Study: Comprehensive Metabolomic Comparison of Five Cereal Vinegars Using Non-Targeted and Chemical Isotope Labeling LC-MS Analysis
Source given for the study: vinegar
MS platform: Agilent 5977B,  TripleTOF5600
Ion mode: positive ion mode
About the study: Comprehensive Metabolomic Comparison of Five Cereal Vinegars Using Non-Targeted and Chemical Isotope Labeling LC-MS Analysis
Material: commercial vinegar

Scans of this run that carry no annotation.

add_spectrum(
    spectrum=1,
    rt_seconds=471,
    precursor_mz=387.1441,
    productMz=np.array([177.0060,131.0022,249.0913,82.9797,112.9907,295.1030,211.1386,346.0265,178.0480,56.9677,98.9747,327.1050,286.0775]),
    i=np.array([100,76,26,13,12,11,10,7,5,5,4,4,2])
)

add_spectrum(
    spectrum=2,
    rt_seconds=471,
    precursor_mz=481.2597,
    productMz=np.array([481.2607,445.2368,463.2462,417.2496,479.7364,389.2372,271.1266,334.1678,417.2708,262.1045,225.1278,211.1355,211.1471,207.1050,463.1943,243.1834]),
    i=np.array([100,23,22,5,5,4,2,2,1,1,1,1,1,1,1,1])
)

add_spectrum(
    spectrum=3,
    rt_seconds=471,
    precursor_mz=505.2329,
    productMz=np.array([295.0963,249.0893,505.2368,313.1079,84.9614,267.0899,267.1060,459.2226,251.1114,294.1635,312.1170,277.0867,237.0827,295.1275,267.1204]),
    i=np.array([100,41,13,13,8,5,3,3,3,2,2,2,1,1,1])
)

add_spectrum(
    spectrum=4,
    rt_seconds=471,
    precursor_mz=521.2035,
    productMz=np.array([475.1999,311.0686,267.0790,475.1755,237.0296,243.1678,211.0204,209.0002,493.2197,419.1460,473.1834,209.0309,334.1214,265.0756,311.1849,125.9984,153.9914,311.1653,503.1896,265.0686,362.1300,356.0887]),
    i=np.array([100,80,72,33,31,29,25,16,15,13,6,6,6,6,6,6,5,5,5,5,4,4])
)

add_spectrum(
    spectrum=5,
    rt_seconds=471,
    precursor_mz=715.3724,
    productMz=np.array([505.2317,295.0974,249.0892,459.2383,313.0999,313.1192,277.0993,267.1056,505.1774,84.9621]),
    i=np.array([100,88,15,6,6,5,4,4,3,2])
)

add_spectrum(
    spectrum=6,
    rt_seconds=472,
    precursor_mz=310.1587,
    productMz=np.array([267.1196,152.0672,150.0535,149.0237,292.1305,122.0595,144.0826,137.0719,127.0050,167.0723,152.0800,293.1589,275.1082,148.0769,147.0894,144.0738,94.0617]),
    i=np.array([100,91,90,90,84,81,66,57,55,47,45,42,41,30,30,29,12])
)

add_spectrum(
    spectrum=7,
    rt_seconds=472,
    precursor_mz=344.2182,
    productMz=np.array([303.0356,189.9523,285.0760,70.0664,249.0921,144.1024,98.9846,72.0843,166.1169,327.0702,171.0836,327.0873,77.0405,302.0424,249.0752,123.0483]),
    i=np.array([100,41,35,34,33,29,28,24,18,16,14,13,12,12,6,4])
)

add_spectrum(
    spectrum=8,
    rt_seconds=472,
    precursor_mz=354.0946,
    productMz=np.array([336.1324,265.0533,295.0910,269.0883,265.0331,313.0641,295.1073,267.0750,251.9955,296.1264,249.0886,152.9959,208.0223,84.9550,139.9961,70.0656,267.0573,143.9942,69.0546,207.0424,84.9616]),
    i=np.array([100,88,78,56,56,40,35,33,32,31,29,22,20,19,16,15,15,11,8,7,4])
)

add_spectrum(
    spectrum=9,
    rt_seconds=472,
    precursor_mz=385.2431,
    productMz=np.array([249.0814,303.0297,147.0993,249.0957,211.1483,189.9631,265.0472,73.0677,84.9646,339.1127,267.0965,86.1040,271.1282,175.0323]),
    i=np.array([100,80,58,44,35,22,20,19,15,15,13,7,7,5])
)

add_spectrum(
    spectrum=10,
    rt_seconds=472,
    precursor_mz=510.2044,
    productMz=np.array([213.1222,334.1168,474.1929,417.1165,492.2301,266.0327,418.1201,474.2032,70.0712]),
    i=np.array([100,54,44,30,25,24,15,8,5])
)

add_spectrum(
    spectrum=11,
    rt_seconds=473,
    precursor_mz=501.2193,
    productMz=np.array([501.2193,271.0712,291.1001,265.0660,244.9463]),
    i=np.array([100,19,15,10,5])
)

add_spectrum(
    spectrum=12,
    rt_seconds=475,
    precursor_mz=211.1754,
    productMz=np.array([70.0665,154.0737,138.1270,183.1491,86.0967,98.0601,155.1534,153.0649,114.0906,69.0717,137.0711,194.1181,68.0521,112.0258,138.0881,125.0688,194.1509,127.0863,96.0473,109.0825,166.1218,110.0569]),
    i=np.array([100,45,45,31,30,26,16,13,7,6,6,5,4,3,3,3,2,2,2,2,2,2])
)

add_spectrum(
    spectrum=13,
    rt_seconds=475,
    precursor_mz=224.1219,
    productMz=np.array([191.9999,208.0308,190.9998,133.0120,163.9690,134.0080,116.0021,96.9340,207.0358,176.9771,165.9936,137.9659,120.0032,102.9317,91.0553,73.0452,119.0012,115.0019,75.0251,210.0091,189.9913,161.9583]),
    i=np.array([100,86,17,14,12,10,9,6,6,5,5,5,4,4,4,4,3,3,2,2,2,2])
)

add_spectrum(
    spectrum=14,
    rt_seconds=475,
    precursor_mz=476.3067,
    productMz=np.array([147.1019,459.2759,73.0645,55.0581,459.3072,459.2497,458.1737,144.9741,203.1222,75.0464]),
    i=np.array([100,51,27,20,19,19,19,14,8,3])
)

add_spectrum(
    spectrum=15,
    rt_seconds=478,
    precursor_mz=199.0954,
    productMz=np.array([183.0926,113.0583,157.0864,59.0512,169.0726,91.0570,69.0723,95.0626,87.0458,70.9459,55.0203,115.0529,54.9528]),
    i=np.array([100,52,41,32,24,22,21,18,17,8,7,5,3])
)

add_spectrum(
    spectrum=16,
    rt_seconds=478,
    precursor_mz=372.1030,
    productMz=np.array([268.0015,266.9967,251.9670,356.0726,249.9921,282.0522,73.0484,266.0144,250.9636,279.9735,248.9874,326.1790,269.9745,265.0129,178.9582,327.0857,174.0951,74.0476,83.0526,223.9325,134.0170,208.0271]),
    i=np.array([100,70,62,62,38,34,31,27,26,24,19,10,9,9,8,7,7,7,6,6,5,4])
)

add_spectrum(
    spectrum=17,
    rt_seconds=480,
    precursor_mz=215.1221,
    productMz=np.array([215.1206,199.1016,169.0725,197.1103,144.0781,156.0823,187.1191,128.0634,155.0728,116.0639,167.0718,72.0843,127.1136,55.0558,96.9256,91.0514,168.0794,140.9265,84.9590,72.9405,70.9642]),
    i=np.array([100,85,71,54,46,41,30,28,27,23,21,19,18,16,16,16,14,13,10,5,5])
)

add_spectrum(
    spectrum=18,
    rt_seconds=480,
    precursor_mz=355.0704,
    productMz=np.array([266.9957,73.0527,250.9648,251.1056,229.0546,131.0619,194.1111,295.0983,249.0892,212.1291,235.1173,121.0624,235.1033,222.9351,93.0717]),
    i=np.array([100,46,43,43,41,39,38,35,32,30,21,15,10,10,7])
)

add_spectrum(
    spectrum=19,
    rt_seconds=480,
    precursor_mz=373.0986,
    productMz=np.array([268.9940,252.9615,250.9730,266.9930,73.0516,357.0575,355.1886,283.0467,355.0664,267.9955,251.9667,248.9812,193.9892,267.0235,252.9478,250.9927,207.0460,357.0757,355.1236,133.0119,86.1050]),
    i=np.array([100,46,29,29,28,24,18,16,15,14,10,10,9,8,8,8,7,6,6,6,3])
)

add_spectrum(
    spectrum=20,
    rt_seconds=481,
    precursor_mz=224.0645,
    productMz=np.array([208.0318,192.0011,165.9863,191.0029,120.0011,119.0021,163.9660,74.0462,162.9685,150.0489,160.9543,133.0114,190.0236,176.9801,96.9514,84.9578,163.9780]),
    i=np.array([100,89,15,14,10,10,8,8,7,7,6,5,4,4,3,3,2])
)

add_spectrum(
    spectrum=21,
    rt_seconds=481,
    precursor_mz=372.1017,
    productMz=np.array([267.9992,251.9711,266.9959,356.0737,249.9848,73.0482,74.0498,281.0524,356.0540,129.0574,282.0467,156.1375,282.0612,230.1110,266.0137,147.0674,249.9947,223.9288,98.9804,134.0131,250.9604,90.0925]),
    i=np.array([100,51,33,25,22,22,14,12,10,10,9,9,7,6,5,5,5,5,4,4,3,3])
)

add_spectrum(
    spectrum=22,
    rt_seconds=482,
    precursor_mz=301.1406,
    productMz=np.array([301.1446,70.0663,283.0540]),
    i=np.array([100,15,3])
)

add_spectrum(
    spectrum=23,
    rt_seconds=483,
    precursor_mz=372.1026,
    productMz=np.array([267.9964,251.9672,73.0488,282.0512,356.0647,249.9886,266.9989,356.0848,250.9619,156.1368,223.9356,269.9788,355.1145,156.1457,266.0074,251.1180,250.9838,133.0159,206.0157,167.0791,355.0679,244.0556]),
    i=np.array([100,50,35,31,30,30,28,25,19,13,11,9,6,5,5,5,5,5,5,4,4,3])
)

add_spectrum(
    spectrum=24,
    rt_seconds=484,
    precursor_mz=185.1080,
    productMz=np.array([167.0699,144.0792,143.0745,169.0760,115.0527,98.9601,84.9565,183.0825,91.0529,57.9356,142.0703,142.0556,168.0787,170.0792,169.0642,168.0846,55.9335,130.0645,128.0525,124.0503,68.0508,166.0547]),
    i=np.array([100,95,79,66,64,44,37,36,36,34,29,21,20,17,17,17,17,15,15,15,13,11])
)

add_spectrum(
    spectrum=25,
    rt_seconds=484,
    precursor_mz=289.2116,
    productMz=np.array([72.0829,86.0978,190.1430,271.2035,172.1287,185.1682,55.0585,87.0425,167.1531,152.9965,127.8849,67.0536]),
    i=np.array([100,81,67,59,44,34,30,18,14,8,7,5])
)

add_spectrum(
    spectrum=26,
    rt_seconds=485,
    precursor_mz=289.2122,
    productMz=np.array([86.0980,72.0828,172.1351,190.1365,127.8874,213.1602,55.0551,190.1472,55.0598,271.1941,185.1657,201.8912,84.9604,57.0575,77.0397,271.2139,185.1720,70.0718]),
    i=np.array([100,78,40,37,22,19,18,14,13,13,12,11,7,4,3,3,3,2])
)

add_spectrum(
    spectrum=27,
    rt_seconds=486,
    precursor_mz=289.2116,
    productMz=np.array([72.0819,86.0979,190.1379,55.0563,84.9620,172.1298,271.2075,185.1691,127.8848,171.0897,87.0471]),
    i=np.array([100,68,39,33,21,21,12,12,10,7,3])
)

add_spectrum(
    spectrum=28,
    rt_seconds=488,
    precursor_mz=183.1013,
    productMz=np.array([139.0746,56.9453,124.0528,97.9690,165.0912,55.9393,85.0317,72.9389,115.0480,77.0405,125.0611,141.0489,105.0326,96.9348,56.9696,79.0520,99.0421,91.0582,80.9714,168.0721,140.0568,69.0004]),
    i=np.array([100,73,61,54,33,32,24,21,16,16,12,10,9,8,8,7,6,6,6,5,5,3])
)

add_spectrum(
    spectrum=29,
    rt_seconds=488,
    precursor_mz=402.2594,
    productMz=np.array([225.1564,253.1547,126.0909,384.2569,384.2383,243.1693,84.0854,144.0984,181.1298,271.1697,154.0900,197.1634,128.1061,72.0838,180.1350,231.1766,138.0925,55.0564,98.0555,81.0701,138.9517,124.1109]),
    i=np.array([100,47,31,24,15,8,5,5,5,5,4,4,4,3,3,3,2,2,2,1,1,1])
)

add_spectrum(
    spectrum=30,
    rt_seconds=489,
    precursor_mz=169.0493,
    productMz=np.array([81.0319,109.0270,53.0408,56.9661,109.0642,50.0193,148.0078,51.0252,71.9537,70.0676]),
    i=np.array([100,70,69,17,8,7,6,6,4,4])
)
